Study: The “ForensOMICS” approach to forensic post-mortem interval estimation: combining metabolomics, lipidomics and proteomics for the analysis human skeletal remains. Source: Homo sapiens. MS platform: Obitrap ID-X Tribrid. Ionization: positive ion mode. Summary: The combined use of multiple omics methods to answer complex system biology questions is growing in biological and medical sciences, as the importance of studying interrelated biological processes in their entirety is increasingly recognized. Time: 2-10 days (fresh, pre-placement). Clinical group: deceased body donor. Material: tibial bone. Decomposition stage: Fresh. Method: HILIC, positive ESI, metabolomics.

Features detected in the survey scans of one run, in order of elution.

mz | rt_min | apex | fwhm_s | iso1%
572.9315 | 6.78 | 5.8e4 | 8 | -
622.4388 | 6.78 | 5.4e4 | 16 | -
451.8135 | 6.78 | 5.0e4 | 13 | -
179.1173 | 6.79 | 2.2e5 | 6 | -
493.6491 | 6.79 | 2.2e5 | 6 | -
118.0858 | 6.79 | 1.9e5 | 29 | -
151.0861 | 6.79 | 1.6e5 | 6 | -
712.5060 | 6.79 | 1.4e5 | 6 | -
194.1169 | 6.79 | 1.3e5 | 22 | -
728.5859 | 6.79 | 1.1e5 | 3 | 32
398.2028 | 6.79 | 1.1e5 | 5 | -
571.2467 | 6.79 | 9.7e4 | 4 | 31
144.1014 | 6.79 | 9.6e4 | 5 | -
420.1848 | 6.79 | 7.5e4 | 5 | -
349.1825 | 6.79 | 6.6e4 | 3 | -
464.4299 | 6.79 | 6.1e4 | 14 | -
272.1232 | 6.79 | 5.8e4 | 14 | -
708.5092 | 6.79 | 5.8e4 | 12 | -
612.5027 | 6.79 | 5.7e4 | 6 | -
201.1591 | 6.79 | 5.6e4 | 5 | -
467.8017 | 6.79 | 5.4e4 | 18 | -
669.7529 | 6.79 | 5.3e4 | 5 | -
126.0658 | 6.80 | 1.5e5 | 4 | -
160.1075 | 6.81 | 2.7e5 | 5 | -
126.0545 | 6.82 | 3.1e5 | 7 | -
112.0865 | 6.82 | 7.2e4 | 6 | -
513.2684 | 6.82 | 5.3e4 | 5 | -
538.2855 | 6.85 | 1.2e5 | 6 | 32
515.2096 | 6.86 | 2.8e5 | 6 | 27
172.1326 | 6.87 | 1.2e5 | 6 | -
102.1273 | 6.88 | 6.6e4 | 12 | -
258.1916 | 6.88 | 6.0e4 | 3 | -
104.1066 | 6.90 | 3.5e5 | 5 | -
214.1543 | 6.90 | 2.1e5 | 5 | -
191.1465 | 6.90 | 9.0e4 | 5 | -
864.5359 | 6.90 | 6.0e4 | 37 | -
637.1126 | 6.90 | 5.4e4 | 8 | -
313.1497 | 6.90 | 5.4e4 | 8 | -
521.7711 | 6.91 | 2.2e5 | 40 | -
127.0722 | 6.91 | 1.2e5 | 5 | -
412.2184 | 6.91 | 9.1e4 | 5 | -
192.1376 | 6.91 | 8.2e4 | 10 | -
157.1078 | 6.94 | 1.5e5 | 5 | -
226.1179 | 6.94 | 5.2e4 | 6 | -
399.1980 | 6.97 | 7.9e4 | 5 | -
140.9587 | 6.97 | 6.9e4 | 3 | -
363.1652 | 6.97 | 5.4e4 | 4 | -
666.9194 | 6.97 | 5.3e4 | 4 | -
429.8088 | 6.97 | 5.2e4 | 11 | -
288.1656 | 6.98 | 2.0e5 | 4 | -
203.1019 | 6.98 | 1.2e5 | 4 | -
188.1274 | 6.98 | 7.6e4 | 7 | -
538.3439 | 6.99 | 1.0e5 | 2 | -
483.2552 | 6.99 | 7.1e4 | 5 | -
597.7500 | 6.99 | 6.8e4 | 9 | -
327.1653 | 6.99 | 6.7e4 | 6 | -
822.5704 | 6.99 | 6.3e4 | 4 | -
524.3726 | 6.99 | 5.6e4 | 10 | -
514.3892 | 6.99 | 5.2e4 | 11 | -
386.2029 | 6.99 | 5.1e4 | 2 | -
262.1640 | 7.01 | 7.3e4 | 5 | -
190.1432 | 7.03 | 3.2e5 | 5 | 10
197.1391 | 7.04 | 2.8e5 | 7 | 14
132.1127 | 7.04 | 1.4e5 | 5 | -
525.2652 | 7.04 | 7.2e4 | 9 | -
454.2286 | 7.04 | 5.5e4 | 7 | -
146.1171 | 7.05 | 1.1e5 | 6 | -
155.0810 | 7.05 | 8.3e4 | 6 | -
144.0763 | 7.07 | 1.0e5 | 5 | -
312.1544 | 7.07 | 8.1e4 | 6 | -
280.8669 | 7.07 | 5.4e4 | 17 | -
408.7874 | 7.08 | 9.4e4 | 4 | -
301.8874 | 7.08 | 8.8e4 | 16 | -
141.9581 | 7.08 | 8.4e4 | 8 | -
147.1123 | 7.08 | 5.1e4 | 12 | -
587.7373 | 7.10 | 9.1e4 | 9 | -
638.6980 | 7.10 | 7.3e4 | 22 | -
275.1705 | 7.10 | 5.1e4 | 4 | -
139.9874 | 7.11 | 2.0e5 | 6 | -
428.7976 | 7.11 | 9.2e4 | 13 | -
687.6381 | 7.11 | 6.3e4 | 10 | -
440.2131 | 7.11 | 5.4e4 | 7 | -
171.1234 | 7.11 | 5.3e4 | 6 | -
184.9849 | 7.12 | 3.6e5 | 9 | -
492.8152 | 7.12 | 3.4e5 | 30 | 18
453.7841 | 7.12 | 3.3e5 | 10 | 14
489.8053 | 7.12 | 3.1e5 | 28 | -
512.8208 | 7.12 | 3.0e5 | 31 | 20
470.8105 | 7.12 | 2.9e5 | 14 | -
570.7108 | 7.12 | 2.6e5 | 20 | -
469.7991 | 7.12 | 1.9e5 | 28 | -
306.8910 | 7.12 | 1.4e5 | 9 | -
143.9585 | 7.12 | 1.3e5 | 6 | -
186.9804 | 7.12 | 1.2e5 | 11 | -
140.9952 | 7.12 | 1.2e5 | 9 | -
427.8135 | 7.12 | 1.1e5 | 14 | -
488.8210 | 7.12 | 8.9e4 | 13 | -
161.9690 | 7.12 | 7.6e4 | 17 | -
141.9828 | 7.12 | 6.8e4 | 12 | -
138.0545 | 7.12 | 6.7e4 | 6 | -
